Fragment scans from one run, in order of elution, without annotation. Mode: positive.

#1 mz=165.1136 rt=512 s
165.1131 34
148.0867 61
137.1065 5
124.0867 74
107.0604 100
103.0386 19
83.0599 21
66.0341 38

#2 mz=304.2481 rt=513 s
199.1685 13
111.1164 100
107.0488 4
69.0700 73
55.0547 12
53.0026 5

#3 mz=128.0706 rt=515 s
86.0604 100
82.0652 13

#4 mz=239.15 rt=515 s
239.1480 30
194.0855 4
193.1325 12
191.8784 15
136.0844 46
135.0799 30
108.0527 100
107.0489 78
64.9274 6
53.0389 5

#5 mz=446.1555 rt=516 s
429.1313 12
253.0979 100
210.0912 77
209.0845 4
208.0755 39
195.0689 6
182.0970 8
180.0815 12
167.0738 22
165.0708 5

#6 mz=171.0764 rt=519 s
171.0775 100
125.1076 21
125.0707 44
97.0757 14
96.0685 84
95.0602 34
81.0448 4
68.0497 5

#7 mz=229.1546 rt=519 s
229.1533 100
142.0866 25
124.0763 3
114.0555 4
96.0810 8
70.0651 60
68.0497 3
60.0811 6
58.0652 10

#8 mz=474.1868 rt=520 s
429.1307 19
253.0979 100
210.0914 70
209.0839 7
208.0756 29
195.0689 5
182.0969 7
180.0810 11
167.0739 19
165.0700 9

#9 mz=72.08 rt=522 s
72.0810 100
57.0574 14
56.0498 1
55.0547 24

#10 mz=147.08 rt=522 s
123.9649 100
105.9539 6
87.0633 5
85.0843 9
64.9274 98

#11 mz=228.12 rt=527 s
115.0694 80
115.0624 15
114.0657 100

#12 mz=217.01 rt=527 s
217.0134 21
193.9981 100
123.9819 8
122.9614 13
62.9294 45

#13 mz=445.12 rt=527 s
408.8120 4
269.0905 100
232.1366 4
226.0878 74
224.0701 28
208.0759 9
198.0934 7
196.0754 4
180.0811 48
179.0726 5
178.0654 5
168.0804 7
152.0623 7

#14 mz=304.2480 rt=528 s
199.1684 14
111.1174 100
69.0699 81
55.0547 13
53.0027 6

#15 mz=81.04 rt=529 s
54.0343 100
53.9978 37

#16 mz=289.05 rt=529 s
289.0474 59
217.0145 11
193.9980 100
123.9818 9
122.9614 18
62.9294 42

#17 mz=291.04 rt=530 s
291.0432 57
219.0136 10
195.9966 100
153.9743 5
125.9802 9
124.9600 16
64.9274 46

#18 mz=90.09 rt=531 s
90.0912 47
72.0810 100
70.0650 11

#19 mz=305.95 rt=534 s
305.9463 22
283.0825 10
282.9331 100
265.0712 6
217.0138 13
193.9980 92
188.0346 6
187.8827 39
123.9819 5
122.9614 20
112.1208 4
111.1164 4
62.9293 55
56.9651 4

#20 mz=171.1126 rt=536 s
171.1135 81
125.1078 100
108.0807 10
96.0675 5
84.0805 7
72.0444 7
57.0575 9

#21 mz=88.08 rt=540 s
71.0492 16
70.0651 100

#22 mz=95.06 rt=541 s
95.0601 41
68.0491 7
54.0343 59
53.9978 100

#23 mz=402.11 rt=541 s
289.0479 100
217.0140 7
193.9984 86
123.9819 5
122.9617 17
114.0657 5
62.9294 41

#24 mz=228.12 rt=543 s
115.0694 78
115.0624 14
114.0657 100

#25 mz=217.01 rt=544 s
217.0135 15
193.9980 100
123.9815 6
122.9614 13
112.0507 5
62.9293 40

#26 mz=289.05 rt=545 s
289.0479 76
217.0135 17
193.9982 100
123.9819 8
122.9617 21
114.0669 7
112.0499 6
62.9294 49

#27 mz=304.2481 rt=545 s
199.1682 12
111.1163 100
69.0699 83
55.0547 15
53.0029 6

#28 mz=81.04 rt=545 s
54.0343 100
53.9978 30

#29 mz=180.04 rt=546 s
116.0022 19
97.9909 13
56.9652 100

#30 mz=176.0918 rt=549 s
158.0811 42
130.0657 15
116.0710 63
112.0757 11
98.0600 100
70.0649 30
56.0498 24
55.0183 22

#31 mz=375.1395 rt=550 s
182.0807 100
140.0712 8
108.0442 94
80.0498 19

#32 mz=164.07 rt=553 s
141.0512 8
123.0405 16
118.0348 87
117.9072 4
100.0241 100
82.0138 8

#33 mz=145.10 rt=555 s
121.9666 100
103.9550 4
85.0843 12
84.0809 5
62.9294 100
59.0688 9
58.0656 12

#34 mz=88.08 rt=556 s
71.0491 4
70.0650 100

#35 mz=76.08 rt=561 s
59.0734 62
58.0654 100

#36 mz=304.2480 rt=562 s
199.1682 12
111.1174 100
85.0286 4
69.0699 81
55.0547 11
53.0028 7

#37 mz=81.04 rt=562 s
54.0343 100
53.9978 40

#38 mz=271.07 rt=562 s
208.0438 20
182.0267 40
180.0814 9
166.0323 13
140.0161 100
112.0218 9
96.0443 39

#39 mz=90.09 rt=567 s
90.0912 47
72.0810 100
70.0656 11

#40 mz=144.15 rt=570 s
102.0549 14
98.0960 7
84.0810 89
58.0656 100

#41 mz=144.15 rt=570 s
102.0547 17
84.0810 85
72.0804 4
58.0656 100

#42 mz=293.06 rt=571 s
248.0346 100
204.0079 35

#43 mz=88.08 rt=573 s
88.0761 100
71.0492 5
70.0649 75
53.0389 3

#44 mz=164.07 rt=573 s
164.0695 5
141.0512 15
123.0405 16
118.0348 58
100.0242 100

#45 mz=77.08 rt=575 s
77.0789 31
60.0766 64
59.0688 100
59.0624 13

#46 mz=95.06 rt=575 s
95.0600 57
68.0496 5
67.0294 4
54.0342 61
53.9977 100

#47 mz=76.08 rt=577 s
59.0734 63
58.0655 100

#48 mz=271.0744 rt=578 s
208.0415 18
182.0268 37
166.0324 10
149.0058 5
140.0162 100
121.0105 5
112.0218 9
96.0443 35

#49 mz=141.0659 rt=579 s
141.0653 17
123.0548 83
112.0871 5
97.0758 4
95.0601 43
81.0448 100
68.0498 6

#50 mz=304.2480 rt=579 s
199.1685 12
111.1163 100
85.0285 4
69.0699 80
55.0547 12
53.0027 5

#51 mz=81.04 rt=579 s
54.0342 100
53.9977 31

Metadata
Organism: Homo sapiens
Acquired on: Q Exactive
Extract: chloroform/methanol/water (1:3:1)
Method: pHILIC, Q Exactive, positive mode MS/MS
Smoking: ExSmoker
Material: urine
Clinical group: resistant hypertension patients
Study: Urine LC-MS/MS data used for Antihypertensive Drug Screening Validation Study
